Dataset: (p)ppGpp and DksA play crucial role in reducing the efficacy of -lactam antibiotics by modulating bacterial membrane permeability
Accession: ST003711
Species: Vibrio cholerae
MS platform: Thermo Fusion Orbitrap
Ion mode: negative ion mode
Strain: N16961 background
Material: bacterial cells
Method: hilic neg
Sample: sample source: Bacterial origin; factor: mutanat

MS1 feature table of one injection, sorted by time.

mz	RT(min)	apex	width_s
242.790	2.18	3.1e4	18
166.835	2.18	2.8e4	12
199.072	2.18	2.8e4	11
558.489	2.18	2.6e4	16
600.390	2.18	2.5e4	11
186.828	2.18	2.5e4	14
300.193	2.18	2.5e4	11
339.200	2.18	2.5e4	9
330.204	2.18	2.4e4	34
227.104	2.18	2.3e4	14
719.488	2.18	2.2e4	18
166.837	2.18	2.0e4	11
632.422	2.18	1.9e4	14
320.717	2.18	1.8e4	14
486.554	2.18	1.7e4	14
262.759	2.18	1.7e4	18
168.858	2.18	1.6e4	25
336.170	2.18	1.6e4	9
128.999	2.18	1.4e4	11
166.861	2.18	1.3e4	21
155.911	2.18	1.2e4	11
338.689	2.18	1.2e4	12
168.832	2.18	1.2e4	9
704.357	2.18	1.2e4	12
312.172	2.18	1.1e4	20
83.014	2.18	1.1e4	23
375.275	2.18	1.0e4	18
199.134	2.18	8.1e3	35
257.240	2.18	8.1e3	76
215.067	2.18	8.0e3	20
185.082	2.18	7.4e3	16
401.241	2.18	5.2e3	9
267.021	2.18	5.0e3	9
316.723	2.21	5.3e4	18
408.627	2.21	4.9e4	16
480.562	2.21	4.3e4	14
318.720	2.21	4.0e4	16
484.557	2.21	3.6e4	16
122.009	2.21	3.5e4	7
410.624	2.21	3.2e4	14
